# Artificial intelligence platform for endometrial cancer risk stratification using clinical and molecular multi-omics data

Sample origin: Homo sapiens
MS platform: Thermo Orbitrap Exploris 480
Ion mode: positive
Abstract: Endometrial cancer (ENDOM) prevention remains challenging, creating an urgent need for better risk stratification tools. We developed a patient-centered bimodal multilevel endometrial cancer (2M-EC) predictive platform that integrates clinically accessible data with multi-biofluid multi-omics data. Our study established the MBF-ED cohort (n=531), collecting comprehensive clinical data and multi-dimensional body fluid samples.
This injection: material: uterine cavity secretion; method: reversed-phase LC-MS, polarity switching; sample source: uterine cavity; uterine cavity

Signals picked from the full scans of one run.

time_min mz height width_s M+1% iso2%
8.67 433.332 2.9e8 3 46 -
8.67 424.819 1.6e8 3 52 -
8.67 853.585 8.0e7 3 47 18
8.67 480.308 6.4e7 4 27 8
8.67 889.656 4.1e7 3 48 15
8.67 831.603 3.9e7 4 54 21
8.67 94.404 3.2e7 3 - -
8.68 275.258 1.6e8 4 19 -
8.68 297.240 5.5e7 4 15 -
8.68 107.070 5.3e7 3 - -
8.68 869.559 1.9e7 3 41 -
8.68 292.285 1.6e7 4 - -
8.69 526.431 3.0e7 4 36 -
8.70 804.603 2.7e9 3 46 12
8.70 809.558 1.2e8 3 38 12
8.70 89.401 1.0e8 3 - -
8.70 787.577 7.6e7 3 44 14
8.70 89.512 4.7e7 2 - -
8.70 845.630 4.7e7 3 47 -
8.70 825.532 2.9e7 3 44 -
8.70 89.624 1.3e7 3 - -
8.71 84.509 4.0e7 3 - -
8.71 411.319 2.7e7 3 46 -
8.71 402.806 2.3e7 4 42 -
8.72 480.344 2.6e7 4 28 -
8.73 760.577 3.7e9 3 42 11
8.73 758.569 2.9e8 26 49 -
8.73 765.533 1.5e8 3 47 11
8.73 84.509 1.4e8 3 - -
8.73 743.551 1.3e8 3 41 12
8.73 801.604 5.8e7 3 47 15
8.73 84.621 5.7e7 3 - -
8.73 781.507 2.8e7 3 46 17
8.73 482.405 2.2e7 3 28 -
8.73 84.732 1.5e7 3 - -
8.75 79.617 3.4e7 3 - -
8.76 482.360 3.5e7 4 32 -
8.77 716.551 3.9e9 3 41 11
8.77 721.507 1.8e8 3 41 8
8.77 699.525 1.6e8 3 39 10
8.77 79.729 6.0e7 3 - -
8.77 737.480 3.8e7 3 40 14
8.77 79.840 1.6e7 3 - -
8.78 757.578 6.0e7 3 - -
8.78 74.725 2.7e7 2 - -
8.80 428.373 1.4e7 4 22 -
8.81 672.524 4.2e9 4 39 9
8.81 655.499 2.0e8 4 41 12
8.81 677.480 2.0e8 4 39 9
8.81 74.725 1.6e8 3 - -
8.81 713.551 6.5e7 3 41 11
8.81 693.454 4.5e7 4 41 15
8.81 508.376 2.2e7 3 29 -
8.81 74.948 1.4e7 4 - -
8.82 438.297 5.9e7 3 22 -
8.83 782.569 1.5e7 48 - -
8.84 628.498 4.4e9 3 36 8
8.84 611.472 3.1e8 3 35 8
8.84 633.454 2.4e8 3 36 8
8.84 669.525 6.3e7 4 38 10
8.84 70.057 1.3e7 3 - -
8.84 415.253 1.3e7 5 - -
8.86 649.428 4.6e7 3 41 -
8.87 464.313 2.1e7 4 26 -
8.89 584.472 4.3e9 3 34 7
8.89 567.446 4.0e8 3 34 8
8.89 589.428 2.5e8 4 32 8
8.89 625.499 5.8e7 3 38 7
8.89 605.402 4.8e7 4 29 12
8.89 371.227 1.4e7 3 - -
8.91 524.371 3.9e7 3 28 -
8.93 540.446 3.7e9 3 32 6
8.93 523.420 4.7e8 3 31 6
8.93 545.402 2.5e8 4 30 7
8.93 581.473 4.7e7 4 35 -
8.93 561.376 4.6e7 3 32 9
8.93 327.201 1.8e7 4 25 -
8.94 88.112 2.7e7 27 - -
8.96 774.593 1.3e7 4 27 -
8.97 479.394 6.1e8 3 32 5
8.97 537.447 3.9e7 4 38 -
8.98 496.420 2.7e9 3 29 5
8.98 501.376 3.0e8 3 28 5
8.98 517.350 2.6e7 4 31 -
8.98 283.175 1.8e7 3 - -
8.99 730.567 1.7e7 3 39 -
9.01 524.371 2.7e8 4 30 6
9.01 88.112 2.8e7 3 - -
9.01 1047.734 1.5e7 3 55 -
9.02 452.394 1.6e9 4 28 5
9.02 435.368 8.7e8 4 27 5
9.02 457.349 2.6e8 4 28 5
9.02 493.421 3.7e7 4 27 7
9.02 239.149 1.8e7 4 11 -
9.02 86.097 1.6e7 20 - -
9.02 473.324 1.5e7 4 31 -
9.03 686.541 2.8e7 3 42 -
9.04 102.128 1.8e8 12 - -
9.04 256.264 1.9e7 3 15 -
9.04 74.060 1.8e7 13 - -
9.06 116.107 3.0e7 15 - -
9.07 391.341 1.1e9 4 25 4
9.07 408.368 5.2e8 4 25 4
9.07 413.323 1.9e8 4 27 4
9.07 642.515 2.8e7 4 36 9
9.07 449.395 2.1e7 3 24 -
9.07 86.097 1.9e7 3 - -
9.07 920.687 1.8e7 3 59 19
9.07 195.123 1.7e7 4 - -
9.08 482.324 5.7e7 3 28 4
9.10 876.661 3.7e7 3 51 14
9.10 598.488 3.3e7 4 37 6
9.10 282.279 2.0e7 3 22 -
9.11 102.128 2.2e8 3 - -
9.12 347.315 4.7e8 4 22 3
9.12 364.342 1.6e8 4 23 3
9.12 369.297 1.1e8 4 23 3
9.12 151.096 2.7e7 4 8 -
9.13 832.635 6.5e7 4 49 13
9.14 116.107 4.7e7 5 - -
9.14 554.462 3.2e7 3 32 6
9.15 102.128 2.4e8 3 - -
9.15 766.574 1.3e7 16 56 -
9.17 788.609 1.0e8 3 45 12
9.17 86.097 2.3e7 7 - -
9.18 303.289 7.0e7 3 21 3
9.18 325.271 3.7e7 3 21 2
9.18 107.070 1.5e7 3 - -
9.19 510.436 2.6e7 3 30 4
9.20 744.582 1.2e8 3 43 11
9.20 74.060 2.8e7 5 - -
9.23 700.556 1.4e8 3 41 11
9.23 784.584 8.8e7 22 48 13
9.23 834.600 3.4e7 15 54 -
9.23 466.410 1.3e7 3 24 -
9.24 74.060 3.4e7 8 - -
9.25 103.131 1.8e7 3 - -
9.27 656.530 1.5e8 3 39 10
9.28 466.329 3.2e7 3 28 4
9.30 102.128 2.9e8 8 - -
9.30 612.504 1.7e8 3 37 8
9.30 118.123 1.4e8 20 - -
9.31 538.444 2.3e7 3 34 -
9.34 568.478 1.4e8 3 34 7
9.34 703.574 1.7e7 13 42 12
9.34 551.451 1.6e7 3 35 7
9.34 573.433 1.3e7 3 33 6
9.38 102.128 3.1e8 6 - -
9.38 298.310 5.2e7 3 21 2
9.38 270.279 2.3e7 3 20 -
9.39 118.123 1.5e8 6 - -
9.39 524.452 8.6e7 3 31 6
9.39 88.112 6.7e7 25 - -
9.39 74.060 4.0e7 3 - -
9.39 284.295 3.0e7 3 20 -
9.39 507.425 1.9e7 3 33 -
9.39 529.407 1.4e7 3 30 7
9.41 103.131 2.1e7 3 - -
9.42 132.138 1.5e8 28 - -
9.42 86.097 3.0e7 15 - -
9.43 480.426 4.4e7 3 29 6
9.43 463.399 2.3e7 3 28 -
9.44 344.262 7.6e7 5 21 5
9.45 616.176 2.2e7 45 40 -
9.46 118.123 1.8e8 4 - -
9.46 284.295 2.3e7 3 24 -
9.46 149.023 1.9e7 3 9 -
9.46 391.284 1.5e7 3 28 -
9.47 794.605 4.8e7 11 49 14
9.47 74.060 4.4e7 8 5 -
9.47 86.097 3.0e7 3 - -
9.47 419.373 2.6e7 3 27 4
9.47 436.400 1.5e7 3 28 -
9.54 103.131 1.9e7 3 - -
9.58 132.138 1.6e8 4 - -
9.58 116.107 7.9e7 28 - -
9.58 768.589 5.1e7 9 52 16
9.58 74.060 4.8e7 5 - -
9.58 86.097 2.8e7 7 - -
9.58 312.326 1.5e7 3 21 -
9.60 336.312 1.5e8 3 21 2
9.64 102.128 3.2e8 26 - -
9.64 118.122 1.8e8 20 - -
9.64 132.138 1.6e8 6 - -
9.64 74.060 4.9e7 3 - -
9.64 742.574 1.4e7 8 46 -
9.64 836.615 1.4e7 7 56 16
9.65 88.112 6.8e7 37 - -
9.71 810.600 1.8e8 9 51 14
9.74 74.060 4.9e7 7 - -
9.75 326.342 5.6e7 3 24 2
9.75 298.310 2.2e7 3 23 -
9.77 312.326 3.2e7 3 21 3
9.78 327.253 4.5e7 4 22 3
9.78 488.394 3.2e7 3 31 7
9.80 132.138 1.8e8 11 - -
9.80 119.126 1.3e7 28 - -
9.83 338.341 2.0e8 3 25 3
9.86 536.428 1.3e7 3 27 -
9.92 760.584 2.0e8 6 47 12
